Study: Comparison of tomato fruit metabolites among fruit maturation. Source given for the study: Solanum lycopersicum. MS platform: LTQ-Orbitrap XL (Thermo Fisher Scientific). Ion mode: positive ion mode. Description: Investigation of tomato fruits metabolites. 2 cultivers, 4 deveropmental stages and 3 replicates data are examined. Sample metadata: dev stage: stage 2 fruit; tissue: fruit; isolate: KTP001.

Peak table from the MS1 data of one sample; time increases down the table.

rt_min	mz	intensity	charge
15.13	484.200	3.9e4	-
15.16	207.138	1.4e5	1
15.16	306.169	3.8e4	-
15.16	304.248	3.5e4	-
15.23	313.122	3.2e4	-
15.26	212.164	8.2e4	-
15.26	327.048	5.5e4	-
15.29	320.186	8.3e4	-
15.29	199.181	7.8e4	-
15.29	578.153	3.8e4	-
15.29	338.196	3.6e4	-
15.29	251.185	3.5e4	-
15.32	448.747	4.3e4	-
15.32	630.277	4.2e4	-
15.34	250.191	5.7e4	-
15.34	241.143	4.6e4	-
15.34	414.233	3.5e4	-
15.34	223.133	3.5e4	-
15.37	327.038	5.6e4	-
15.37	578.199	3.2e4	-
15.40	348.274	1.1e5	-
15.43	361.149	3.7e4	-
15.46	303.050	2.0e5	1
15.46	354.176	7.1e4	-
15.46	167.107	6.0e4	-
15.46	185.117	4.9e4	-
15.46	364.197	4.8e4	-
15.46	578.068	4.0e4	-
15.46	235.177	3.9e4	-
15.46	465.103	3.6e4	-
15.46	347.170	3.6e4	-
15.53	433.170	4.3e4	-
15.59	518.217	8.2e4	1
15.59	311.112	3.7e4	-
15.62	380.191	1.3e5	1
15.62	201.112	1.1e5	1
15.62	245.138	5.8e4	-
15.62	578.276	3.9e4	-
15.62	424.218	3.6e4	-
15.65	314.139	7.2e4	-
15.65	327.043	5.8e4	-
15.65	520.333	5.3e4	-
15.65	351.715	4.8e4	-
15.65	363.165	3.4e4	-
15.68	183.102	1.0e5	1
15.68	533.259	4.3e4	-
15.68	578.450	3.3e4	-
15.68	476.191	3.3e4	-
15.75	235.176	4.1e4	-
15.75	327.030	3.8e4	-
15.78	128.071	4.8e4	-
15.78	578.411	3.3e4	-
15.81	578.363	3.3e4	-
15.87	199.183	8.6e4	1
15.93	364.233	5.4e4	-
15.97	468.244	3.9e4	-
16.00	638.265	7.6e4	1
16.00	289.165	4.2e4	-
16.02	578.240	3.4e4	-
16.05	380.191	3.5e4	-
16.05	190.049	3.4e4	-
16.08	190.058	3.4e4	-
16.08	269.199	3.1e4	-
16.11	250.191	1.9e5	1
16.14	265.143	1.6e5	1
16.14	400.244	1.2e5	1
16.14	430.171	6.8e4	-
16.17	413.144	5.7e4	-
16.17	444.223	4.0e4	-
16.17	190.068	3.2e4	-
16.19	689.335	8.0e4	-
16.19	506.223	4.8e4	-
16.19	190.045	3.7e4	-
16.19	578.197	3.6e4	-
16.19	578.156	3.5e4	-
16.19	190.063	3.5e4	-
16.19	190.053	3.3e4	-
16.22	490.228	3.9e4	-
16.28	199.183	6.2e4	-
16.28	424.218	4.4e4	-
16.28	578.298	3.4e4	-
16.31	597.181	7.7e4	1
16.34	303.090	6.8e4	-
16.34	148.639	5.9e4	-
16.34	146.081	5.4e4	-
16.34	327.052	5.2e4	-
16.34	352.233	4.5e4	-
16.34	296.270	4.5e4	-
16.34	435.129	4.3e4	-
16.34	363.165	3.4e4	-
16.34	151.112	3.2e4	-
16.37	578.179	3.5e4	-
16.37	140.125	3.2e4	-
16.37	446.181	3.1e4	-
16.40	199.178	6.2e4	-
16.40	427.196	4.9e4	-
16.40	247.133	3.5e4	-
16.43	327.047	3.9e4	-
16.43	578.305	3.8e4	-
16.46	327.056	4.9e4	-
16.49	199.180	9.8e4	-
16.49	627.382	6.8e4	1
16.49	235.185	5.2e4	-
16.53	578.393	3.3e4	-
16.56	533.259	8.9e4	1
16.56	327.042	6.1e4	-
16.56	371.206	5.6e4	-
16.59	348.186	5.3e4	-
16.62	327.033	5.4e4	-
16.62	302.233	3.6e4	-
16.65	465.103	9.5e4	1
16.65	535.275	5.4e4	1
16.65	273.076	3.7e4	-
16.65	597.145	3.6e4	-
16.65	564.359	3.5e4	-
16.65	578.281	3.5e4	-
16.65	449.108	3.2e4	-
16.68	391.079	4.4e4	-
16.75	199.180	1.0e5	-
16.78	316.118	7.2e4	-
16.81	327.037	5.5e4	-
16.84	323.076	5.4e4	-
16.84	433.170	3.4e4	-
16.84	468.207	3.3e4	-
16.93	538.228	1.2e5	1
16.96	287.055	1.3e5	1
16.96	612.164	5.7e4	-
16.96	503.191	5.3e4	-
16.96	449.108	3.8e4	-
16.99	284.128	1.3e5	1
16.99	446.181	1.2e5	1
17.02	315.134	1.3e5	-
17.05	327.050	5.1e4	-
17.08	401.180	3.6e4	-
17.11	436.218	1.2e5	1
17.11	462.176	7.7e4	1
17.15	141.959	1.3e5	-
17.15	327.054	4.9e4	-
17.15	183.078	3.6e4	-
17.15	302.233	3.2e4	-
17.18	388.160	1.3e5	1
17.18	641.171	7.5e4	-
17.18	199.174	5.5e4	-
17.18	317.066	4.5e4	-
17.18	580.159	4.5e4	-
17.18	466.192	4.0e4	-
17.18	578.270	3.5e4	-
17.21	503.249	5.0e4	-
17.21	334.222	4.1e4	-
17.21	199.171	3.5e4	-
17.30	772.448	8.0e4	1
17.30	623.315	6.4e4	-
17.33	132.004	5.3e4	-
17.36	473.202	1.6e5	1
17.36	490.228	7.1e4	-
17.36	207.138	6.7e4	-
17.39	455.191	4.0e4	-
17.43	578.308	3.3e4	-
17.46	235.185	5.5e4	-
17.46	578.260	3.2e4	-
17.49	434.238	1.2e5	1
17.49	476.191	1.1e5	1
17.49	252.217	8.4e4	-
17.49	694.292	5.0e4	-
17.49	224.186	4.2e4	-
17.49	126.055	3.6e4	-
17.49	235.175	3.6e4	-
17.52	207.159	2.1e5	1
17.52	599.197	9.0e4	1
17.52	578.143	5.5e4	-
17.52	578.219	3.4e4	-
17.52	199.096	3.3e4	-
17.54	199.180	7.4e4	-
17.54	633.142	4.9e4	1
17.54	695.113	3.2e4	-
17.57	449.108	1.1e5	1
17.57	325.057	9.2e4	2
17.57	1221.314	5.0e4	1
17.57	665.080	4.6e4	1
17.57	578.421	3.3e4	-
17.57	190.044	3.3e4	-
17.60	611.139	6.8e4	-
17.60	190.059	3.3e4	-
17.63	436.218	1.9e5	1
17.63	611.181	5.6e4	-
17.63	333.044	4.6e4	2
17.63	371.206	4.6e4	-
17.63	611.131	4.6e4	-
17.63	209.154	3.3e4	-
17.65	272.186	1.0e5	-
17.65	602.244	3.4e4	-
17.68	267.159	5.1e4	-
17.68	338.196	3.4e4	-
17.68	411.201	3.3e4	-
17.71	327.058	5.2e4	-
17.71	312.123	4.1e4	-
17.71	446.238	4.1e4	-
17.71	535.202	3.9e4	-
17.84	641.171	1.0e5	1
17.84	317.065	1.0e5	1
17.87	145.050	1.4e5	-
17.96	476.191	1.6e5	1
17.96	314.139	1.1e5	-
17.96	424.218	3.3e4	-
17.99	199.172	5.1e4	-
17.99	800.346	3.5e4	-
18.02	595.166	6.9e4	-
18.02	327.042	4.4e4	-
18.02	238.191	3.5e4	-
18.06	235.184	5.6e4	-
18.06	195.123	4.5e4	-
18.06	287.055	3.8e4	-
18.06	235.176	3.7e4	-
18.09	327.051	4.6e4	-
18.12	336.202	3.2e4	-
18.15	320.186	9.0e4	-
18.15	199.175	6.8e4	-
18.15	517.275	3.7e4	-
18.15	578.261	3.3e4	-
18.18	807.356	3.2e4	-
18.18	500.249	3.2e4	-
18.21	578.205	3.3e4	-
18.24	330.264	4.9e4	-
18.24	506.202	4.3e4	-
18.31	199.173	7.4e4	-
18.31	327.056	4.7e4	-
18.31	269.138	3.5e4	-
18.34	327.036	4.6e4	-
18.34	427.171	3.8e4	-
18.34	578.101	3.5e4	-
18.34	436.218	3.4e4	-
18.37	410.145	9.5e4	1
18.37	578.126	4.0e4	-
18.40	538.228	4.1e4	-
18.43	371.206	1.5e5	1
18.43	209.154	8.5e4	-
18.43	305.105	3.3e4	-
18.46	191.143	3.9e4	-
18.52	235.184	5.2e4	-
18.56	586.249	5.7e4	1
18.62	698.302	2.4e5	1
18.62	536.249	5.7e4	-
18.62	578.355	4.1e4	-
18.62	578.343	3.3e4	-
18.62	578.325	3.2e4	-
18.65	199.170	6.1e4	-
18.65	344.149	5.6e4	-
18.65	261.112	4.2e4	-
18.65	578.423	3.7e4	-
18.68	440.191	7.6e4	1
18.68	578.555	3.4e4	-
18.71	517.134	3.8e4	-
18.71	499.123	3.1e4	-
18.77	517.276	7.4e4	-
18.77	327.031	5.9e4	-
18.77	318.227	4.7e4	-
18.77	362.217	4.2e4	-
18.77	578.333	4.0e4	-
18.77	578.254	3.2e4	-
18.80	238.191	1.8e5	1
18.80	320.186	7.0e4	1
18.80	298.285	3.8e4	-
18.80	500.249	3.4e4	-
18.84	327.025	4.3e4	-
18.84	578.495	3.4e4	-
18.90	235.176	4.0e4	-
18.93	578.568	3.2e4	-
18.96	556.304	3.6e4	-
18.99	163.060	7.3e4	-
18.99	1066.543	4.2e4	-
18.99	578.379	3.7e4	-
19.02	325.113	1.4e5	-
19.02	652.406	1.3e5	1
19.02	457.155	1.3e5	-
19.02	610.395	1.1e5	1
19.02	432.698	6.4e4	2
19.02	542.289	3.8e4	2
19.06	578.363	3.3e4	-
19.09	320.207	3.7e4	-
19.12	188.165	3.7e4	-
19.15	568.239	6.3e4	-
19.15	343.102	5.7e4	-
19.15	350.217	4.4e4	-
19.15	578.097	3.8e4	-
19.15	325.092	3.4e4	-
19.19	235.184	7.7e4	-
19.19	841.351	7.6e4	1
19.19	302.233	6.9e4	-
19.19	235.177	5.4e4	-
19.22	436.342	5.0e4	-
19.25	790.459	9.9e4	1
19.25	695.292	4.5e4	1
19.25	578.483	3.4e4	-
19.28	632.320	1.1e5	2
19.31	578.292	4.6e4	-
19.34	538.228	6.1e4	1
19.34	334.222	5.1e4	-
19.34	578.192	3.5e4	-
19.34	260.186	3.4e4	-
19.37	503.191	6.6e4	1
19.37	327.018	6.1e4	-
19.37	578.133	3.5e4	-
19.40	595.166	2.5e5	1
19.40	492.244	7.9e4	1
19.40	287.055	4.3e4	-
19.40	918.506	4.2e4	-
19.40	829.240	3.4e4	-
19.47	517.134	6.4e4	-
19.50	130.050	2.4e5	-
19.53	199.172	5.8e4	-
19.53	578.373	4.3e4	-
19.53	201.008	3.9e4	-
19.53	578.395	3.2e4	-
19.59	327.024	4.9e4	-
19.69	327.019	6.0e4	-
19.69	578.118	4.0e4	-
19.72	712.282	3.5e4	-
19.75	282.218	1.9e5	1
19.75	225.112	8.9e4	-
19.75	387.165	6.7e4	-
19.75	404.191	6.7e4	-
19.75	207.102	6.6e4	-
19.75	199.166	6.4e4	-
19.75	199.163	3.5e4	-
19.82	665.282	1.0e5	1
19.82	594.400	7.8e4	1
19.85	578.213	4.1e4	-
19.91	199.180	8.4e4	-
19.91	236.178	3.1e4	-
19.94	364.233	5.0e4	-
19.97	178.036	3.2e4	-
20.00	199.171	6.6e4	-
20.00	273.170	3.7e4	-
20.07	695.292	2.1e5	1
20.07	679.297	1.7e5	1
20.07	677.282	1.4e5	1
20.07	1066.544	5.7e4	1
20.07	199.174	5.4e4	-
20.07	327.028	5.1e4	-
20.07	578.202	4.7e4	-
20.07	542.288	4.0e4	2
20.07	578.238	3.8e4	-
20.10	814.459	1.6e5	1
20.10	610.395	1.2e5	1
20.10	644.320	7.0e4	2
20.10	457.155	6.2e4	-
20.10	652.406	4.8e4	-
20.10	556.304	3.5e4	2
20.10	578.231	3.5e4	-
20.13	295.102	1.2e5	-
20.13	327.036	6.2e4	-
20.13	325.113	5.8e4	-
20.13	578.222	3.5e4	-
20.16	578.183	3.4e4	-
20.19	199.168	6.7e4	-
20.19	327.051	4.0e4	-
20.19	212.092	3.9e4	-
20.25	388.175	3.4e4	-
20.29	209.117	4.2e4	-
20.29	294.191	3.4e4	-
20.32	199.166	6.5e4	-
20.32	578.306	4.3e4	-
20.35	235.175	4.6e4	-
20.38	578.097	4.0e4	-
20.41	457.207	1.7e5	1
20.41	260.222	6.1e4	-
20.41	578.193	3.9e4	-
20.41	290.142	3.3e4	-
20.47	374.196	7.7e4	1
20.50	536.249	8.4e4	1
20.50	578.231	3.5e4	-
20.53	406.316	6.1e4	-
20.53	578.262	4.3e4	-
20.57	550.228	4.2e4	-
20.66	592.384	5.6e4	1
20.66	316.212	3.7e4	-
20.66	110.020	3.5e4	-
20.69	505.134	3.2e4	-
20.72	538.218	8.6e4	1
20.72	235.185	5.4e4	-
20.75	637.333	4.3e4	-
20.75	163.039	4.1e4	-
20.75	695.292	3.6e4	1
20.75	677.282	3.2e4	-
20.79	235.175	4.2e4	-
20.79	702.261	4.0e4	-
20.79	1268.591	3.8e4	-
20.79	314.139	3.7e4	-
20.82	457.155	1.5e5	1
20.82	650.390	1.1e5	1
20.88	578.376	4.0e4	-
20.88	327.046	3.3e4	-
20.91	102.055	9.1e4	-
20.91	644.318	5.3e4	2
20.91	536.249	5.2e4	-
20.98	209.154	7.1e4	-
20.98	199.168	6.2e4	-
20.98	346.222	6.2e4	-
20.98	327.051	5.0e4	-
21.01	262.165	3.8e4	-
